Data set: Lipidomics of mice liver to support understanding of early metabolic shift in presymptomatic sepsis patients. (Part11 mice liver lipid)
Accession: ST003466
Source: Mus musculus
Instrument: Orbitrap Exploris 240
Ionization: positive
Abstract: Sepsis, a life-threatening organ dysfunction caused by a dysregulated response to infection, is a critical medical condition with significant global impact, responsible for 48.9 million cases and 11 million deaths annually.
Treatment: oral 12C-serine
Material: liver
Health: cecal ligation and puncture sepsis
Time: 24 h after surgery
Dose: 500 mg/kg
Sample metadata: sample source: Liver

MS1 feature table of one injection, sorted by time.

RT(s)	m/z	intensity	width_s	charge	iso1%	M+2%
503	521.328	1.1e5	13	-	-	-
503	684.557	7.6e5	8	-	-	-
503	757.557	1.6e5	12	-	-	-
503	520.333	1.4e5	20	-	-	-
503	227.176	1.4e5	8	-	-	-
503	841.455	1.2e5	9	-	-	-
504	648.557	7.1e5	9	1	51	11
504	698.573	2.8e5	7	-	-	-
504	856.582	2.1e5	8	-	-	-
504	838.560	1.8e5	9	-	-	-
504	1199.939	1.6e5	7	1	79	-
504	849.559	1.3e5	8	-	-	-
504	737.255	1.2e5	5	-	-	-
504	894.465	1.2e5	11	-	-	-
505	371.240	8.0e5	21	1	23	-
505	814.563	5.4e5	7	1	35	13
505	236.168	3.2e5	19	-	-	-
505	916.458	2.3e5	13	1	63	-
505	800.521	2.1e5	8	1	52	-
505	835.545	1.6e5	7	1	50	-
505	782.496	1.3e5	10	-	-	-
505	601.422	1.3e5	10	-	-	-
505	580.494	1.1e5	9	-	-	-
505	656.525	1.1e6	9	1	49	10
505	848.472	7.9e5	11	-	-	-
505	792.591	4.9e5	15	1	53	-
505	685.560	3.4e5	8	1	32	-
505	910.443	2.9e5	13	-	-	-
505	762.014	2.4e5	7	2	62	-
505	589.483	2.3e5	7	-	-	-
505	884.469	1.6e5	13	-	-	-
505	810.521	1.4e5	7	-	-	-
505	602.523	1.3e5	8	-	-	-
505	1143.769	1.2e5	7	2	86	-
505	706.929	1.1e5	4	-	-	-
506	833.586	8.4e5	8	-	-	-
506	848.556	2.7e5	8	-	-	-
506	832.502	2.1e5	12	-	-	-
506	878.453	1.6e5	11	1	57	-
506	699.576	1.4e5	8	-	-	-
506	842.460	1.4e5	8	-	-	-
506	900.434	1.4e5	14	-	-	-
506	394.317	1.3e5	18	-	-	-
506	553.407	1.2e5	18	-	-	-
507	794.565	1.1e6	8	1	44	-
507	826.490	9.2e5	11	1	47	14
507	780.490	8.0e5	9	1	40	-
507	808.640	3.4e5	7	-	-	-
507	834.542	2.8e5	6	-	-	-
507	427.312	1.5e5	6	-	-	-
507	830.513	1.2e5	6	-	-	-
507	786.503	8.4e5	12	1	51	-
507	815.628	7.4e5	9	1	67	18
507	601.520	3.1e5	9	-	-	-
507	849.475	3.1e5	13	1	33	-
507	852.613	1.9e5	7	1	65	-
507	387.215	1.8e5	19	-	-	-
507	426.809	1.6e5	7	-	-	-
507	978.429	1.6e5	13	1	81	-
507	838.444	1.5e5	13	-	-	-
507	743.682	1.2e5	3	-	-	-
507	812.506	1.2e5	11	-	-	-
508	774.544	9.2e5	11	1	52	15
508	718.575	5.4e5	10	1	57	14
508	796.533	1.6e5	7	-	-	-
508	798.459	1.5e5	7	-	-	-
508	802.477	1.5e5	11	-	-	-
508	864.525	1.1e5	6	1	66	-
508	807.637	6.1e5	8	-	-	-
508	761.511	2.2e5	8	-	-	-
509	911.446	1.5e5	10	-	-	-
509	805.555	1.2e5	14	-	-	-
510	816.460	1.6e5	13	-	-	-
510	283.206	6.3e5	12	1	27	-
510	584.504	3.7e5	7	1	50	-
511	612.535	5.6e5	7	1	48	9
511	561.429	1.7e5	7	-	-	-
511	590.480	1.2e5	17	-	-	-
512	577.402	1.6e5	8	1	39	-
512	598.521	1.6e5	8	1	47	-
512	822.601	8.1e5	12	1	53	18
516	282.905	3.0e5	33	-	-	-
516	779.615	1.6e5	8	1	53	-
518	630.510	1.3e5	9	1	46	-
518	564.454	1.2e5	9	1	46	-
518	220.935	1.4e5	31	-	-	-
520	635.465	1.3e5	9	-	-	-
520	750.545	1.3e5	10	1	68	-
521	788.520	3.8e5	12	1	40	-
523	754.539	3.7e5	9	1	55	-
524	288.922	2.7e5	31	-	-	-
525	214.918	2.4e5	49	-	-	-
525	350.893	2.3e5	54	-	-	-
526	795.570	2.2e5	11	-	-	-
526	711.566	1.8e5	9	1	43	-
527	856.537	1.3e5	10	1	57	-
528	796.618	4.3e5	12	-	-	-
528	794.566	4.0e5	12	-	-	-
528	418.880	1.2e5	25	-	-	-
529	816.590	1.2e5	14	1	67	-
531	906.605	1.8e5	9	1	53	22
531	523.451	1.5e5	10	1	53	-
533	581.454	3.6e5	11	1	39	-
533	704.519	1.3e5	16	-	-	-
533	711.495	2.4e5	9	1	47	-
533	727.471	2.2e5	9	1	42	-
534	688.587	3.3e5	7	1	57	-
535	706.541	2.9e5	9	1	53	18
535	797.620	1.2e5	11	-	-	-
535	674.573	1.2e6	7	1	47	11
535	684.557	4.6e5	9	1	48	-
535	657.528	4.1e5	9	-	-	-
535	615.498	2.4e5	9	1	48	-
535	673.553	1.8e5	6	-	-	-
536	662.563	2.9e5	8	-	-	-
536	698.572	2.1e5	6	1	38	-
536	659.537	1.7e5	7	-	-	-
537	661.481	8.2e5	9	1	41	-
537	677.455	7.7e5	9	1	57	17
537	746.509	4.6e5	9	1	50	-
537	727.537	1.9e5	7	-	-	-
537	597.428	1.3e5	9	-	-	-
537	752.561	1.3e5	6	-	-	-
537	830.462	1.2e5	9	-	-	-
537	768.492	1.2e5	6	-	-	-
537	800.607	3.4e5	15	-	-	-
537	658.538	1.5e5	8	-	-	-
538	656.525	9.0e5	9	-	-	-
538	820.623	4.4e5	11	1	61	-
538	718.533	1.8e5	6	-	-	-
538	394.316	1.2e5	7	-	-	-
539	832.582	6.2e5	9	-	-	-
539	354.285	1.5e5	25	-	-	-
539	602.447	1.5e5	14	-	-	-
539	382.317	1.3e5	5	-	-	-
539	203.081	2.6e5	12	-	-	-
539	878.640	2.0e5	8	-	-	-
539	735.532	1.4e5	5	-	-	-
540	799.604	1.2e6	15	-	-	-
540	854.074	6.0e5	7	2	56	-
540	892.653	4.8e5	8	1	67	41
540	835.469	3.0e5	10	-	-	-
540	887.568	2.4e5	8	-	-	-
540	907.689	2.3e5	7	1	57	-
540	227.450	1.8e5	7	-	-	-
540	701.525	1.7e5	5	-	-	-
540	766.574	1.4e5	8	-	-	-
540	565.354	1.3e5	10	-	-	-
540	437.781	1.2e5	7	-	-	-
540	1018.556	5.3e5	9	1	71	-
540	925.576	5.1e5	9	-	-	-
540	753.586	4.4e5	6	-	-	-
540	914.542	4.3e5	8	1	70	-
540	835.738	3.0e5	9	-	-	-
540	833.587	2.7e5	10	-	-	-
540	908.523	2.6e5	9	1	67	-
540	740.522	1.8e5	8	-	-	-
540	820.581	1.8e5	6	-	-	-
540	1034.677	1.4e5	7	-	-	-
540	977.521	1.3e5	6	-	-	-
541	436.778	6.4e5	6	2	44	-
541	970.514	2.5e5	10	-	-	-
541	955.553	2.2e5	10	-	-	-
541	468.389	2.2e5	12	-	-	-
541	208.904	1.6e5	10	-	-	-
541	214.090	1.2e5	59	-	-	-
542	986.539	5.6e5	10	1	54	29
542	853.573	5.5e5	7	1	61	-
542	888.070	3.2e5	8	-	-	-
542	845.590	3.1e5	7	2	121	-
542	1048.510	2.5e5	10	-	-	-
542	283.175	2.2e5	12	-	-	-
542	388.254	2.1e5	11	-	-	-
542	424.364	1.7e5	60	-	-	-
542	857.640	1.6e5	8	-	-	-
542	660.489	1.6e5	16	-	-	-
542	333.300	1.4e5	10	-	-	-
542	387.215	1.3e5	13	-	-	-
542	857.083	6.8e5	7	-	-	-
542	203.086	6.3e5	8	-	-	-
542	208.654	3.3e5	8	-	-	-
542	846.593	3.2e5	8	-	-	-
542	976.525	2.7e5	8	-	-	-
542	501.756	2.6e5	10	-	-	-
542	902.575	2.4e5	8	1	70	-
542	890.082	2.2e5	4	-	-	-
542	940.545	2.1e5	3	-	-	-
542	208.647	1.9e5	10	-	-	-
542	888.570	1.7e5	3	-	-	-
542	1006.536	1.4e5	5	-	-	-
543	918.554	1.1e6	10	1	58	31
543	924.571	8.4e5	8	-	-	-
543	990.562	6.5e5	9	1	58	49
543	730.538	4.7e5	10	-	-	-
543	941.558	4.5e5	9	1	36	-
543	954.549	2.8e5	10	-	-	-
543	807.068	2.5e5	3	-	-	-
543	1296.876	2.0e5	6	2	127	-
543	227.448	1.5e5	7	-	-	-
544	862.622	6.8e5	11	1	24	-
544	772.526	6.5e5	9	-	-	-
544	776.520	3.3e5	11	1	71	-
544	1054.528	2.6e5	7	-	-	-
544	405.786	1.9e5	9	-	-	-
544	732.548	1.8e5	16	-	-	-
544	804.059	1.5e5	4	-	-	-
544	377.326	1.4e5	5	-	-	-
544	223.064	1.1e5	19	-	-	-
544	528.411	1.8e5	69	-	-	-
545	792.553	6.2e5	11	1	56	-
545	731.542	2.2e5	12	-	-	-
545	476.307	1.7e5	7	-	-	-
545	453.343	1.5e5	6	-	-	-
546	773.529	3.2e5	9	-	-	-
546	757.620	2.4e5	14	-	-	-
546	496.421	2.1e5	11	-	-	-
546	882.599	2.0e5	9	-	-	-
546	258.098	2.0e5	69	-	-	-
546	432.280	1.7e5	14	-	-	-
546	893.543	1.6e5	9	-	-	-
546	704.518	1.3e5	10	-	-	-
546	790.536	2.9e5	13	-	-	-
546	824.539	2.0e5	9	-	-	-
546	386.762	1.2e5	9	-	-	-
547	770.560	3.1e5	13	-	-	-
547	740.221	1.5e5	4	-	-	-
548	840.574	2.8e5	10	1	52	-
548	394.353	1.1e5	14	-	-	-
548	818.523	2.8e5	9	1	55	-
548	886.509	1.5e5	10	1	58	-
550	473.399	3.0e5	9	-	-	-
550	232.928	1.5e5	11	-	-	-
551	637.480	7.3e5	10	1	42	-
551	518.457	5.9e5	9	1	45	8
551	490.426	5.6e5	9	1	36	-
551	653.454	5.5e5	10	-	-	-
551	771.609	3.9e5	14	-	-	-
551	660.557	3.5e5	10	1	60	-
552	632.525	7.9e5	10	1	40	12
552	532.473	1.9e5	9	1	52	-
552	546.488	5.3e5	8	1	37	13
552	674.571	1.3e5	10	-	-	-
553	770.605	8.4e5	16	-	-	-
556	1194.817	3.0e5	9	-	-	-
556	581.454	4.0e5	9	1	44	-
556	1222.850	1.5e5	6	-	-	-
557	523.451	1.6e5	9	-	-	-
557	597.429	1.6e5	8	-	-	-
558	1195.823	2.2e5	9	-	-	-
558	1215.747	2.7e5	9	1	88	-
558	543.340	1.2e5	11	2	84	-
559	561.449	1.9e5	8	-	-	-
559	556.495	1.4e5	3	-	-	-
559	768.591	1.3e5	8	-	-	-
560	970.494	1.3e5	3	-	-	-
560	726.540	1.5e5	3	-	-	-
561	776.559	2.8e5	10	-	-	-
562	833.586	2.1e5	4	-	-	-
562	440.358	2.1e5	46	-	-	-
562	614.484	1.8e5	9	-	-	-
562	981.517	1.7e5	4	-	-	-
562	688.498	1.3e6	12	1	31	-
562	704.474	1.2e6	12	-	-	-
562	724.587	4.8e5	13	-	-	-
562	745.548	3.1e5	5	-	-	-
563	792.554	8.2e5	10	1	56	24
563	866.526	3.5e5	12	-	-	-
563	558.422	2.2e5	9	-	-	-
563	742.540	6.3e5	11	-	-	-
563	757.621	5.1e5	9	1	49	-
563	1202.831	2.9e5	5	-	-	-
564	847.545	5.1e5	9	2	133	-
564	705.473	4.4e5	10	-	-	-
564	980.516	4.4e5	14	-	-	-
564	974.498	4.3e5	12	-	-	-
564	829.558	3.8e5	10	-	-	-
564	868.547	3.6e5	12	-	-	-
564	852.564	3.5e5	10	-	-	-
564	1160.853	3.5e5	7	-	-	-
564	526.432	2.9e5	28	-	-	-
565	944.540	9.1e5	12	1	59	-
565	1151.363	7.9e5	8	2	197	-
565	1448.077	7.6e5	9	1	58	-
565	1152.866	6.5e5	7	-	-	-
565	781.063	4.5e5	13	2	68	-
565	700.527	4.4e5	10	1	71	-
565	919.555	4.3e5	11	-	-	-
565	570.456	3.1e5	8	-	-	-
565	1193.342	5.3e5	9	2	119	-
565	881.538	4.9e5	10	-	-	-
565	896.499	3.9e5	12	-	-	-
565	227.448	2.7e5	10	-	-	-
566	912.528	9.9e5	14	1	57	-
566	1159.348	8.3e5	7	2	117	-
566	840.527	7.5e5	10	-	-	-
566	867.542	7.2e5	12	-	-	-
566	932.519	3.4e5	10	-	-	-
566	758.622	3.1e5	7	-	-	-
566	808.536	3.1e5	9	2	121	-
567	1447.074	7.6e5	10	-	-	-
567	833.673	6.7e5	10	1	53	-
567	790.554	6.3e5	5	-	-	-
567	1201.333	5.6e5	3	2	93	-
567	1162.356	5.1e5	7	2	138	-
567	819.638	4.5e5	11	-	-	-
567	1227.840	4.1e5	8	-	-	-
567	994.526	3.9e5	11	-	-	-
567	878.529	3.9e5	8	2	102	-
567	482.405	3.2e5	14	-	-	-
567	861.522	3.2e5	11	-	-	-
567	203.086	1.2e6	8	-	-	-
567	842.527	6.5e5	7	-	-	-
567	815.560	4.9e5	8	2	90	-
567	828.555	4.4e5	9	-	-	-
567	1210.354	3.4e5	10	-	-	-
567	1224.332	3.0e5	7	-	-	-
567	845.035	2.5e5	6	-	-	-
568	1185.352	1.2e6	7	-	-	-
568	399.770	1.0e6	12	2	43	-
568	813.551	9.4e5	8	2	83	-
568	801.544	4.6e5	8	-	-	-
568	834.509	4.2e5	15	-	-	-
568	822.048	4.0e5	4	-	-	-
568	1153.363	3.6e5	5	-	-	-
569	841.529	4.9e5	11	-	-	-
569	725.592	3.1e5	11	-	-	-
569	880.534	4.9e5	14	-	-	-
569	902.514	4.2e5	13	-	-	-
570	818.279	1.0e6	8	1	67	62
570	783.637	9.3e5	12	1	57	-
570	818.639	7.0e5	13	-	-	-
570	464.749	3.5e5	14	-	-	-
570	526.432	2.5e5	10	-	-	-
570	809.543	2.3e5	5	-	-	-
570	570.456	2.1e5	6	-	-	-
570	344.228	1.5e5	7	-	-	-
571	558.422	1.9e5	7	-	-	-
571	876.557	1.5e5	3	-	-	-
572	616.464	1.7e5	3	-	-	-
572	396.332	1.3e5	5	-	-	-
572	419.316	1.1e5	3	-	-	-
573	752.559	2.9e5	7	-	-	-
573	394.353	1.2e5	6	-	-	-
573	894.184	1.2e5	3	-	-	-
573	288.922	2.2e5	6	-	-	-
573	690.264	2.1e5	6	-	-	-
573	245.100	1.1e5	5	-	-	-
575	214.918	2.3e5	10	-	-	-
575	432.280	1.3e5	5	-	-	-
575	225.132	1.3e5	5	-	-	-
575	596.573	4.5e5	5	-	-	-
575	679.471	2.5e5	5	1	53	-
575	372.244	1.1e5	4	-	-	-
576	658.540	3.5e5	6	-	-	-
576	862.633	2.8e5	11	-	-	-
576	663.495	2.6e5	7	1	59	-
576	726.540	2.5e5	5	-	-	-
576	704.515	1.7e5	5	-	-	-
577	587.464	5.1e5	7	1	39	-
577	603.439	4.4e5	7	-	-	-
577	808.081	2.5e5	8	-	-	-
577	582.556	2.0e5	4	-	-	-
577	1098.012	1.2e6	4	1	68	36
577	597.594	5.4e5	7	-	-	-
577	1320.080	3.0e5	7	1	93	-
578	425.780	1.5e5	3	-	-	-
579	371.102	2.3e5	7	-	-	-
579	806.570	9.1e5	13	1	67	-
579	742.539	4.0e5	5	-	-	-
579	797.085	3.4e5	5	-	-	-
579	804.567	2.9e5	7	-	-	-
579	361.366	2.3e5	12	-	-	-
580	1370.094	1.0e6	7	1	90	47
580	966.560	9.0e5	13	1	56	-
580	756.552	6.4e5	10	-	-	-
580	831.505	5.5e5	12	-	-	-
580	770.559	3.9e5	5	-	-	-
580	637.480	3.2e5	8	-	-	-
580	222.113	3.1e5	7	-	-	-
581	969.570	9.4e5	4	-	-	-
581	868.654	5.0e5	10	-	-	-
581	995.559	3.7e5	5	-	-	-
581	1226.881	7.8e5	7	-	-	-
581	917.557	6.2e5	14	-	-	-
582	895.559	1.0e6	11	-	-	-
582	865.640	1.0e6	9	1	56	-
582	820.550	9.5e5	6	2	133	-
582	816.541	6.7e5	10	-	-	-
582	892.542	5.7e5	12	-	-	-
582	1217.845	5.1e5	5	-	-	-
582	202.904	5.1e5	10	-	-	-
582	864.072	4.2e5	9	-	-	-
582	227.448	4.1e5	7	-	-	-
582	1228.361	2.9e5	7	2	175	-
582	833.087	1.2e6	10	-	-	-
582	830.501	1.0e6	12	-	-	-
582	829.576	1.0e6	7	-	-	-
582	202.653	9.4e5	9	-	-	-
582	1261.378	7.1e5	7	2	78	-
582	876.503	5.6e5	10	-	-	-
